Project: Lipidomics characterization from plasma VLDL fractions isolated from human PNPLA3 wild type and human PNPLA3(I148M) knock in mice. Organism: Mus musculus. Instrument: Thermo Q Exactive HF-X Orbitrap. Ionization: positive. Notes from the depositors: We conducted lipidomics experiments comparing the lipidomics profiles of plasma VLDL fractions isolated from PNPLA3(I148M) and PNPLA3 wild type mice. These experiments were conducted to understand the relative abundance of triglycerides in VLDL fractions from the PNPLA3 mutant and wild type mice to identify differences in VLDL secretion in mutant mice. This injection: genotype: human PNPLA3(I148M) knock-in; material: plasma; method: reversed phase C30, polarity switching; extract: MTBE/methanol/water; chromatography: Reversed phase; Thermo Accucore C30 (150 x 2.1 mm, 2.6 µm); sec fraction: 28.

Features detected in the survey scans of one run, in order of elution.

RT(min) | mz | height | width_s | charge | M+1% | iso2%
13.24 | 828.6234 | 3.3e5 | 6 | - | - | -
13.24 | 804.5534 | 2.9e5 | 13 | - | - | -
13.24 | 242.0348 | 2.8e5 | 44 | - | - | -
13.24 | 684.6127 | 2.5e5 | 19 | - | - | -
13.24 | 259.1402 | 2.5e5 | 42 | - | - | -
13.24 | 784.9997 | 2.0e5 | 4 | - | - | -
13.25 | 831.5702 | 4.0e5 | 11 | - | - | -
13.25 | 814.5727 | 3.7e5 | 10 | - | - | -
13.25 | 707.4922 | 3.7e5 | 35 | - | - | -
13.25 | 930.6082 | 3.4e5 | 5 | - | - | -
13.25 | 232.1122 | 2.7e5 | 60 | - | - | -
13.25 | 243.1453 | 2.6e5 | 44 | - | - | -
13.27 | 860.6183 | 2.4e5 | 6 | - | - | -
13.27 | 843.5837 | 2.2e5 | 9 | - | - | -
13.27 | 738.6481 | 2.0e5 | 5 | - | - | -
13.28 | 770.5110 | 6.2e5 | 7 | 1 | 54 | -
13.28 | 837.5922 | 2.7e5 | 11 | - | - | -
13.28 | 265.0908 | 2.5e5 | 13 | - | - | -
13.28 | 393.3204 | 2.3e5 | 47 | - | - | -
13.30 | 830.5678 | 8.5e5 | 9 | - | - | -
13.30 | 281.1357 | 3.7e5 | 72 | - | - | -
13.30 | 268.1098 | 3.3e5 | 42 | - | - | -
13.30 | 315.1777 | 3.2e5 | 46 | - | - | -
13.30 | 859.7621 | 2.6e5 | 38 | 1 | 65 | -
13.30 | 667.6631 | 2.0e5 | 41 | - | - | -
13.31 | 685.4366 | 7.0e5 | 37 | 1 | 58 | -
13.31 | 775.6955 | 3.1e5 | 13 | - | - | -
13.31 | 840.5894 | 2.9e5 | 8 | - | - | -
13.31 | 665.6004 | 2.2e5 | 20 | - | - | -
13.31 | 455.3776 | 1.8e5 | 33 | - | - | -
13.33 | 790.6871 | 8.9e5 | 17 | - | - | -
13.33 | 251.1116 | 3.5e5 | 37 | - | - | -
13.33 | 339.1391 | 2.8e5 | 44 | - | - | -
13.33 | 381.1495 | 2.5e5 | 11 | - | - | -
13.33 | 255.0855 | 2.4e5 | 39 | - | - | -
13.33 | 281.1222 | 2.1e5 | 37 | - | - | -
13.34 | 521.5047 | 6.8e5 | 61 | - | - | -
13.34 | 274.2740 | 6.7e5 | 41 | - | - | -
13.34 | 788.5572 | 5.1e5 | 11 | 1 | 49 | -
13.34 | 778.5401 | 4.1e5 | 6 | 1 | 52 | -
13.34 | 474.3907 | 3.8e5 | 46 | - | - | -
13.34 | 436.3577 | 3.7e5 | 66 | - | - | -
13.34 | 215.1140 | 3.7e5 | 95 | - | - | -
13.34 | 761.6895 | 3.5e5 | 9 | 1 | 52 | -
13.34 | 794.5656 | 3.2e5 | 12 | - | - | -
13.34 | 745.6947 | 2.8e5 | 13 | - | - | -
13.34 | 254.0942 | 2.7e5 | 39 | - | - | -
13.34 | 310.2352 | 2.5e5 | 36 | - | - | -
13.34 | 951.6300 | 2.5e5 | 8 | 1 | 63 | -
13.34 | 551.2413 | 2.4e5 | 12 | - | - | -
13.34 | 277.1283 | 2.3e5 | 37 | - | - | -
13.34 | 876.7601 | 2.0e5 | 14 | - | - | -
13.34 | 323.1458 | 1.9e5 | 31 | - | - | -
13.34 | 323.1827 | 1.9e5 | 27 | - | - | -
13.34 | 297.1672 | 1.8e5 | 32 | - | - | -
13.34 | 708.4953 | 1.8e5 | 6 | - | - | -
13.35 | 863.5654 | 1.0e6 | 8 | 1 | 52 | 18
13.35 | 885.5486 | 5.0e5 | 7 | 1 | 55 | -
13.35 | 211.1330 | 3.6e5 | 39 | - | - | -
13.35 | 713.6556 | 2.9e5 | 14 | - | - | -
13.35 | 275.1234 | 2.9e5 | 32 | - | - | -
13.35 | 325.1985 | 2.1e5 | 36 | - | - | -
13.37 | 285.1672 | 2.3e5 | 46 | - | - | -
13.38 | 682.5417 | 3.8e5 | 8 | 1 | 48 | -
13.38 | 392.3137 | 2.9e5 | 41 | - | - | -
13.38 | 692.5598 | 2.7e5 | 11 | 1 | 57 | -
13.38 | 726.4636 | 2.5e5 | 37 | 1 | 60 | -
13.38 | 536.6135 | 2.0e5 | 8 | - | - | -
13.40 | 729.6621 | 9.4e5 | 15 | 1 | 55 | -
13.40 | 279.2544 | 4.0e5 | 43 | - | - | -
13.40 | 725.6882 | 3.2e5 | 35 | 1 | 55 | -
13.40 | 522.5081 | 2.8e5 | 41 | - | - | -
13.40 | 443.1833 | 2.0e5 | 32 | - | - | -
13.40 | 237.1343 | 1.8e5 | 32 | - | - | -
13.41 | 814.7152 | 2.7e5 | 31 | - | - | -
13.41 | 325.1616 | 2.4e5 | 40 | - | - | -
13.41 | 226.1914 | 2.3e5 | 42 | - | - | -
13.41 | 743.6071 | 1.9e5 | 8 | - | - | -
13.41 | 268.1763 | 1.8e5 | 31 | - | - | -
13.41 | 703.5406 | 1.8e5 | 36 | - | - | -
13.43 | 770.6891 | 3.0e5 | 36 | - | - | -
13.43 | 240.1149 | 2.7e5 | 43 | - | - | -
13.43 | 279.1065 | 2.1e5 | 37 | - | - | -
13.43 | 229.1548 | 2.0e5 | 35 | - | - | -
13.43 | 359.1676 | 1.8e5 | 35 | - | - | -
13.44 | 818.5674 | 4.6e5 | 9 | 1 | 60 | -
13.44 | 215.1505 | 4.2e5 | 43 | - | - | -
13.44 | 632.5019 | 3.6e5 | 6 | - | - | -
13.44 | 668.6185 | 3.6e5 | 12 | 1 | 46 | -
13.44 | 406.3293 | 2.9e5 | 36 | - | - | -
13.44 | 336.3108 | 2.8e5 | 48 | - | - | -
13.44 | 215.0792 | 2.3e5 | 32 | - | - | -
13.44 | 304.2495 | 2.2e5 | 34 | - | - | -
13.46 | 705.5914 | 3.0e5 | 36 | 1 | 44 | -
13.46 | 241.1660 | 2.8e5 | 48 | - | - | -
13.46 | 251.1502 | 2.7e5 | 39 | - | - | -
13.46 | 399.3085 | 2.7e5 | 41 | - | - | -
13.46 | 751.6338 | 2.5e5 | 31 | - | - | -
13.46 | 263.1252 | 2.5e5 | 33 | - | - | -
13.46 | 207.1603 | 2.4e5 | 39 | - | - | -
13.46 | 224.1759 | 2.2e5 | 36 | - | - | -
13.46 | 213.0870 | 2.0e5 | 37 | - | - | -
13.46 | 297.1221 | 1.9e5 | 36 | - | - | -
13.47 | 610.5203 | 3.5e5 | 5 | 1 | 48 | -
13.47 | 332.1493 | 3.3e5 | 50 | - | - | -
13.47 | 239.1276 | 3.1e5 | 60 | - | - | -
13.47 | 233.0786 | 3.0e5 | 35 | - | - | -
13.47 | 253.2024 | 2.1e5 | 40 | - | - | -
13.47 | 255.1066 | 1.9e5 | 24 | - | - | -
13.47 | 252.1449 | 1.9e5 | 37 | - | - | -
13.47 | 570.5482 | 1.7e5 | 5 | - | - | -
13.49 | 239.1867 | 7.5e5 | 39 | - | - | -
13.49 | 733.5501 | 4.8e5 | 8 | 1 | 38 | -
13.49 | 285.1309 | 4.5e5 | 33 | - | - | -
13.49 | 710.5613 | 4.1e5 | 7 | - | - | -
13.49 | 241.2023 | 2.8e5 | 40 | - | - | -
13.49 | 253.1276 | 2.6e5 | 38 | - | - | -
13.49 | 328.2541 | 2.4e5 | 30 | - | - | -
13.49 | 260.1354 | 1.8e5 | 16 | - | - | -
13.50 | 217.1048 | 1.0e6 | 33 | - | - | -
13.50 | 261.1098 | 1.0e6 | 36 | - | - | -
13.50 | 570.4582 | 7.9e5 | 448 | - | - | -
13.50 | 225.1348 | 6.7e5 | 38 | - | - | -
13.50 | 323.2985 | 3.2e5 | 50 | - | - | -
13.52 | 209.1763 | 1.2e6 | 44 | - | - | -
13.52 | 223.1554 | 6.1e5 | 39 | - | - | -
13.52 | 204.0981 | 5.9e5 | 36 | - | - | -
13.52 | 688.6406 | 5.7e5 | 31 | 1 | 24 | -
13.52 | 303.1177 | 5.0e5 | 36 | - | - | -
13.52 | 355.2818 | 3.9e5 | 36 | - | - | -
13.52 | 255.1565 | 3.4e5 | 42 | - | - | -
13.52 | 256.1756 | 3.0e5 | 37 | - | - | -
13.52 | 341.2665 | 2.5e5 | 27 | - | - | -
13.52 | 341.1934 | 2.3e5 | 47 | - | - | -
13.52 | 213.1098 | 2.3e5 | 36 | - | - | -
13.53 | 273.1671 | 5.4e5 | 34 | - | - | -
13.53 | 844.6230 | 3.0e5 | 10 | 1 | 43 | -
13.53 | 744.6748 | 2.7e5 | 30 | - | - | -
13.53 | 276.1192 | 2.5e5 | 33 | - | - | -
13.53 | 267.2180 | 2.2e5 | 43 | - | - | -
13.53 | 338.1081 | 1.9e5 | 31 | - | - | -
13.55 | 215.1256 | 5.7e5 | 32 | - | - | -
13.55 | 205.1296 | 3.7e5 | 42 | - | - | -
13.55 | 251.1863 | 3.6e5 | 48 | - | - | -
13.55 | 269.1722 | 2.6e5 | 36 | - | - | -
13.55 | 255.1816 | 2.3e5 | 38 | - | - | -
13.55 | 659.6047 | 1.8e5 | 32 | - | - | -
13.55 | 262.1133 | 1.8e5 | 30 | - | - | -
13.56 | 250.1779 | 5.1e5 | 36 | - | - | -
13.56 | 364.3423 | 2.5e5 | 37 | - | - | -
13.56 | 329.1934 | 1.8e5 | 35 | - | - | -
13.58 | 239.1498 | 8.7e5 | 40 | - | - | -
13.58 | 337.1046 | 7.7e5 | 36 | - | - | -
13.58 | 253.1660 | 7.1e5 | 37 | - | - | -
13.58 | 365.1361 | 5.5e5 | 35 | 1 | 28 | -
13.58 | 208.1195 | 4.7e5 | 38 | - | - | -
13.58 | 227.1504 | 3.6e5 | 34 | - | - | -
13.58 | 766.5393 | 3.5e5 | 10 | 1 | 52 | -
13.58 | 283.1758 | 2.7e5 | 53 | - | - | -
13.58 | 277.2386 | 2.3e5 | 39 | - | - | -
13.58 | 283.2246 | 1.7e5 | 29 | - | - | -
13.59 | 394.3513 | 9.2e5 | 73 | - | - | -
13.59 | 202.1300 | 7.3e5 | 42 | - | - | -
13.59 | 718.5758 | 6.8e5 | 28 | 1 | 45 | -
13.59 | 211.1919 | 4.9e5 | 38 | - | - | -
13.59 | 284.2948 | 4.7e5 | 48 | - | - | -
13.59 | 371.2771 | 4.2e5 | 38 | - | - | -
13.59 | 206.1036 | 4.0e5 | 35 | - | - | -
13.59 | 722.5903 | 3.9e5 | 32 | - | - | -
13.59 | 413.2663 | 3.7e5 | 36 | - | - | -
13.59 | 527.4353 | 3.4e5 | 81 | - | - | -
13.59 | 367.3249 | 3.2e5 | 45 | - | - | -
13.59 | 493.4735 | 3.0e5 | 50 | - | - | -
13.59 | 505.5097 | 2.9e5 | 46 | - | - | -
13.59 | 261.1315 | 2.5e5 | 37 | - | - | -
13.59 | 726.6118 | 2.4e5 | 34 | - | - | -
13.59 | 772.5267 | 2.4e5 | 12 | 1 | 61 | -
13.59 | 227.1869 | 2.1e5 | 30 | - | - | -
13.59 | 244.1657 | 2.1e5 | 36 | - | - | -
13.59 | 265.2023 | 1.8e5 | 27 | - | - | -
13.61 | 776.5593 | 5.4e5 | 8 | 1 | 51 | -
13.61 | 209.1015 | 3.7e5 | 36 | - | - | -
13.61 | 780.6356 | 3.7e5 | 15 | 1 | 59 | -
13.61 | 688.5213 | 2.2e5 | 39 | - | - | -
13.62 | 211.1171 | 6.2e5 | 37 | - | - | -
13.62 | 299.1099 | 3.6e5 | 30 | - | - | -
13.62 | 306.2721 | 2.4e5 | 36 | - | - | -
13.62 | 203.1392 | 1.9e5 | 37 | - | - | -
13.65 | 684.2039 | 9.3e5 | 10 | - | - | -
13.65 | 685.2048 | 7.4e5 | 9 | 1 | 60 | 31
13.65 | 212.1494 | 2.5e5 | 37 | - | - | -
13.65 | 214.1300 | 2.2e5 | 42 | - | - | -
13.65 | 266.1729 | 2.2e5 | 33 | - | - | -
13.67 | 536.6135 | 4.2e5 | 8 | 1 | 48 | -
13.67 | 800.6086 | 3.8e5 | 19 | - | - | -
13.67 | 267.1816 | 3.3e5 | 33 | - | - | -
13.67 | 236.1870 | 2.9e5 | 46 | - | - | -
13.67 | 230.2480 | 2.1e5 | 35 | - | - | -
13.67 | 685.5529 | 1.9e5 | 6 | - | - | -
13.67 | 269.1972 | 1.8e5 | 30 | - | - | -
13.68 | 360.1805 | 2.3e5 | 39 | - | - | -
13.70 | 790.5732 | 6.7e5 | 10 | 1 | 40 | -
13.70 | 628.4998 | 3.4e5 | 51 | - | - | -
13.71 | 679.5761 | 7.3e5 | 35 | 1 | 50 | -
13.71 | 816.5889 | 5.6e5 | 11 | 1 | 44 | -
13.71 | 237.1711 | 4.1e5 | 36 | - | - | -
13.71 | 743.6778 | 3.2e5 | 34 | - | - | -
13.71 | 746.5112 | 3.0e5 | 7 | - | - | -
13.73 | 739.5734 | 4.8e5 | 35 | 1 | 45 | -
13.73 | 759.6728 | 4.3e5 | 36 | - | - | -
13.73 | 299.1826 | 3.7e5 | 44 | - | - | -
13.73 | 439.3828 | 3.4e5 | 63 | - | - | -
13.73 | 221.1398 | 2.8e5 | 38 | - | - | -
13.73 | 300.2018 | 2.7e5 | 44 | - | - | -
13.73 | 344.2280 | 2.7e5 | 63 | - | - | -
13.73 | 443.3346 | 2.6e5 | 43 | - | - | -
13.73 | 205.1449 | 2.5e5 | 47 | - | - | -
13.73 | 815.7180 | 2.0e5 | 30 | - | - | -
13.73 | 415.2116 | 1.8e5 | 38 | - | - | -
13.74 | 786.6834 | 4.2e5 | 36 | - | - | -
13.74 | 281.1973 | 3.4e5 | 36 | - | - | -
13.74 | 754.5388 | 3.1e5 | 6 | 1 | 61 | -
13.74 | 235.1303 | 1.9e5 | 33 | - | - | -
13.74 | 345.1886 | 1.8e5 | 34 | - | - | -
13.76 | 408.3686 | 3.5e5 | 47 | - | - | -
13.76 | 376.3189 | 3.4e5 | 38 | - | - | -
13.76 | 798.7208 | 2.8e5 | 17 | - | - | -
13.76 | 227.1756 | 2.7e5 | 39 | - | - | -
13.76 | 333.2999 | 2.6e5 | 48 | - | - | -
13.76 | 336.3261 | 2.1e5 | 39 | - | - | -
13.76 | 409.3123 | 2.0e5 | 35 | - | - | -
13.76 | 577.5677 | 1.9e5 | 36 | - | - | -
13.76 | 731.6863 | 1.9e5 | 8 | - | - | -
13.76 | 272.1550 | 1.8e5 | 30 | - | - | -
13.77 | 721.5868 | 7.3e5 | 31 | - | - | -
13.77 | 213.1347 | 5.3e5 | 45 | - | - | -
13.77 | 813.6126 | 3.3e5 | 13 | - | - | -
13.77 | 549.5364 | 3.0e5 | 67 | - | - | -
13.77 | 202.1436 | 2.9e5 | 43 | - | - | -
13.77 | 374.3032 | 2.5e5 | 37 | - | - | -
13.77 | 350.2667 | 2.5e5 | 20 | - | - | -
13.77 | 331.1125 | 2.3e5 | 13 | - | - | -
13.77 | 761.6771 | 2.0e5 | 20 | - | - | -
13.77 | 301.1621 | 2.0e5 | 40 | - | - | -
13.77 | 551.2413 | 1.9e5 | 13 | - | - | -
13.79 | 629.5511 | 1.1e6 | 7 | 1 | 45 | -
13.79 | 349.2949 | 7.6e5 | 51 | - | - | -
13.79 | 889.5813 | 6.8e5 | 7 | 1 | 51 | -
13.79 | 380.3373 | 4.7e5 | 45 | - | - | -
13.79 | 209.1398 | 4.4e5 | 41 | - | - | -
13.79 | 538.5202 | 4.3e5 | 8 | - | - | -
13.79 | 705.6391 | 4.1e5 | 31 | - | - | -
13.79 | 293.2335 | 3.2e5 | 43 | - | - | -
13.79 | 207.1242 | 2.8e5 | 36 | - | - | -
13.79 | 520.5095 | 2.7e5 | 7 | - | - | -
13.79 | 269.0647 | 2.5e5 | 41 | - | - | -
13.79 | 517.2569 | 2.2e5 | 37 | - | - | -
13.80 | 911.5630 | 4.6e5 | 8 | 1 | 50 | -
13.80 | 213.1598 | 2.7e5 | 45 | - | - | -
13.80 | 560.5023 | 2.6e5 | 6 | - | - | -
13.80 | 977.6454 | 2.3e5 | 6 | - | - | -
13.80 | 295.1879 | 2.2e5 | 35 | - | - | -
13.80 | 319.2845 | 2.0e5 | 22 | - | - | -
13.80 | 1003.8421 | 2.0e5 | 5 | - | - | -
13.83 | 279.2180 | 3.4e5 | 43 | - | - | -
13.83 | 430.3642 | 1.9e5 | 37 | - | - | -
13.83 | 533.5411 | 1.8e5 | 31 | - | - | -
13.85 | 408.3087 | 6.6e5 | 37 | - | - | -
13.85 | 801.7206 | 5.0e5 | 12 | 1 | 61 | -
13.85 | 715.6674 | 4.6e5 | 9 | - | - | -
13.85 | 757.6938 | 3.9e5 | 9 | - | - | -
13.85 | 213.1962 | 3.1e5 | 47 | - | - | -
13.85 | 477.4784 | 2.8e5 | 37 | - | - | -
13.85 | 353.1547 | 2.8e5 | 44 | - | - | -
13.85 | 411.3513 | 2.5e5 | 39 | - | - | -
13.85 | 277.1408 | 2.4e5 | 37 | - | - | -
13.85 | 243.1566 | 2.4e5 | 32 | - | - | -
13.85 | 776.5583 | 2.2e5 | 9 | - | - | -
13.86 | 658.5418 | 5.7e5 | 7 | 1 | 42 | -
13.86 | 290.2689 | 4.4e5 | 49 | - | - | -
13.86 | 254.1246 | 2.3e5 | 36 | - | - | -
13.86 | 241.1295 | 2.0e5 | 45 | - | - | -
13.86 | 311.1827 | 1.8e5 | 43 | - | - | -
13.86 | 280.0969 | 1.7e5 | 13 | - | - | -
13.88 | 665.5831 | 8.6e5 | 18 | 1 | 39 | -
13.88 | 614.4846 | 7.7e5 | 90 | 1 | 37 | -
13.88 | 608.5020 | 6.1e5 | 7 | 1 | 47 | -
13.88 | 693.6873 | 5.7e5 | 10 | 1 | 56 | -
13.88 | 244.1908 | 4.0e5 | 69 | - | - | -
13.88 | 882.5992 | 3.5e5 | 7 | - | - | -
13.88 | 260.1355 | 2.7e5 | 20 | - | - | -
13.88 | 992.5583 | 2.6e5 | 3 | - | - | -
13.88 | 679.6351 | 2.5e5 | 20 | - | - | -
13.88 | 363.3105 | 2.1e5 | 43 | - | - | -
13.88 | 469.3934 | 2.0e5 | 39 | - | - | -
13.89 | 845.5911 | 1.0e6 | 6 | 2 | 109 | -
13.89 | 872.5583 | 5.3e5 | 8 | - | - | -
13.89 | 674.5846 | 3.5e5 | 3 | - | - | -
13.89 | 791.6906 | 3.2e5 | 11 | - | - | -
13.89 | 303.1799 | 3.1e5 | 55 | - | - | -
13.89 | 925.5735 | 2.9e5 | 6 | - | - | -
13.89 | 834.4024 | 2.6e5 | 6 | - | - | -
13.89 | 875.7571 | 2.6e5 | 41 | 1 | 73 | -
13.89 | 354.3368 | 2.2e5 | 44 | - | - | -
13.90 | 586.5202 | 1.2e6 | 5 | 1 | 45 | -
13.90 | 878.6382 | 7.4e5 | 9 | 1 | 44 | -
13.90 | 282.2791 | 6.4e5 | 13 | - | - | -
13.90 | 857.0844 | 6.4e5 | 6 | - | - | -
13.90 | 853.5751 | 4.6e5 | 6 | 2 | 75 | -
13.90 | 835.4848 | 4.5e5 | 6 | - | - | -
13.90 | 362.1510 | 3.2e5 | 48 | - | - | -
13.90 | 231.0936 | 2.3e5 | 40 | - | - | -
13.92 | 873.5609 | 4.7e5 | 8 | - | - | -
13.92 | 224.9470 | 4.2e5 | 9 | - | - | -
13.92 | 761.6903 | 3.1e5 | 10 | - | - | -
13.92 | 279.0934 | 2.4e5 | 43 | - | - | -
13.92 | 993.5685 | 2.0e5 | 4 | - | - | -
13.92 | 317.1571 | 1.9e5 | 44 | - | - | -
13.93 | 208.9028 | 1.2e6 | 9 | - | - | -
13.93 | 556.4425 | 5.2e5 | 80 | - | - | -
13.93 | 835.0389 | 4.3e5 | 10 | - | - | -
13.93 | 283.0803 | 2.7e5 | 50 | - | - | -
13.93 | 719.6513 | 2.7e5 | 12 | - | - | -
13.93 | 691.6000 | 2.1e5 | 5 | - | - | -
13.95 | 757.6223 | 8.2e5 | 7 | 1 | 37 | -
13.95 | 436.7778 | 8.2e5 | 10 | - | - | -
13.95 | 834.1589 | 4.6e5 | 7 | - | - | -
13.95 | 820.5845 | 2.8e5 | 11 | - | - | -
13.95 | 204.1174 | 2.4e5 | 59 | - | - | -
13.95 | 834.4283 | 2.4e5 | 10 | - | - | -
13.96 | 227.1503 | 3.3e5 | 4 | - | - | -
13.96 | 813.6138 | 2.4e5 | 8 | - | - | -
13.98 | 924.5713 | 4.2e5 | 13 | - | - | -
13.98 | 352.3210 | 3.9e5 | 98 | - | - | -
13.98 | 331.1726 | 3.5e5 | 44 | - | - | -
13.99 | 828.6123 | 1.2e6 | 9 | 1 | 51 | -
13.99 | 809.0847 | 9.6e5 | 5 | - | - | -
13.99 | 816.5661 | 6.1e5 | 5 | - | - | -
13.99 | 738.5835 | 3.8e5 | 8 | - | - | -
13.99 | 658.5972 | 3.7e5 | 68 | - | - | -
13.99 | 498.4004 | 3.1e5 | 52 | - | - | -
14.01 | 819.5755 | 6.0e5 | 8 | 2 | 110 | -
14.01 | 730.5387 | 2.6e5 | 5 | - | - | -
14.04 | 854.6285 | 7.3e5 | 8 | - | - | -
14.04 | 918.6081 | 5.4e5 | 5 | 1 | 68 | -
14.04 | 754.3230 | 3.1e5 | 10 | - | - | -
14.05 | 760.2218 | 4.6e5 | 3 | - | - | -
14.05 | 752.5609 | 4.6e5 | 9 | - | - | -
14.05 | 817.0686 | 4.4e5 | 13 | - | - | -
14.05 | 1188.8742 | 4.4e5 | 11 | - | - | -
14.05 | 946.6981 | 3.6e5 | 4 | - | - | -
14.05 | 766.9268 | 3.1e5 | 10 | - | - | -
14.06 | 1151.3653 | 9.8e5 | 10 | 2 | 120 | -
14.06 | 804.6228 | 7.4e5 | 15 | - | - | -
14.06 | 759.8042 | 3.7e5 | 9 | - | - | -
14.08 | 773.0809 | 7.9e5 | 6 | - | - | -
14.08 | 1163.8634 | 4.7e5 | 6 | - | - | -
14.08 | 408.3686 | 2.3e5 | 10 | - | - | -
14.09 | 399.7701 | 4.0e5 | 10 | - | - | -
14.09 | 299.1826 | 2.5e5 | 15 | - | - | -
14.11 | 798.5413 | 1.0e6 | 11 | 1 | 65 | 29
14.11 | 850.5558 | 7.7e5 | 12 | 1 | 69 | -
14.11 | 844.5382 | 5.0e5 | 10 | - | - | -
14.11 | 224.9475 | 5.0e5 | 9 | - | - | -
14.11 | 919.5554 | 3.8e5 | 18 | - | - | -
14.12 | 779.5597 | 1.1e6 | 9 | 2 | 78 | -
14.12 | 1162.3567 | 5.6e5 | 9 | 2 | 209 | -
14.12 | 761.1967 | 4.7e5 | 3 | - | - | -
14.12 | 762.6724 | 4.2e5 | 3 | - | - | -
14.12 | 824.6168 | 3.4e5 | 9 | - | - | -
14.12 | 918.5444 | 3.3e5 | 8 | - | - | -
14.12 | 761.9647 | 3.0e5 | 3 | - | - | -
14.12 | 333.1883 | 2.7e5 | 10 | - | - | -
14.14 | 785.0851 | 5.0e5 | 10 | - | - | -
14.14 | 765.5988 | 3.6e5 | 12 | - | - | -
14.15 | 805.6257 | 4.5e5 | 14 | - | - | -
14.15 | 277.1283 | 3.2e5 | 9 | - | - | -
14.15 | 283.0804 | 2.4e5 | 8 | - | - | -
14.15 | 493.4732 | 2.2e5 | 5 | - | - | -
14.17 | 281.1973 | 3.6e5 | 4 | - | - | -
14.17 | 818.5705 | 3.5e5 | 5 | - | - | -
14.17 | 229.1996 | 2.9e5 | 8 | - | - | -
14.17 | 498.4008 | 2.8e5 | 8 | - | - | -
14.17 | 231.1452 | 2.7e5 | 20 | - | - | -
14.17 | 714.6607 | 2.6e5 | 7 | - | - | -
14.17 | 283.1755 | 2.6e5 | 11 | - | - | -
14.17 | 251.1500 | 1.7e5 | 8 | - | - | -
14.18 | 271.1515 | 7.4e5 | 12 | - | - | -
14.18 | 658.5108 | 5.0e5 | 251 | 1 | 37 | -
14.18 | 343.1726 | 4.9e5 | 8 | - | - | -
14.18 | 795.5708 | 4.6e5 | 10 | - | - | -
14.18 | 261.1099 | 4.4e5 | 7 | - | - | -
14.18 | 211.1330 | 3.4e5 | 15 | - | - | -
14.18 | 251.1859 | 3.3e5 | 25 | - | - | -
14.18 | 206.1034 | 2.8e5 | 9 | - | - | -
14.18 | 279.1063 | 2.7e5 | 5 | - | - | -
14.18 | 205.1296 | 2.4e5 | 4 | - | - | -
14.18 | 745.6929 | 2.4e5 | 6 | - | - | -
14.18 | 226.0125 | 2.2e5 | 4 | - | - | -
14.18 | 271.2270 | 2.1e5 | 8 | - | - | -
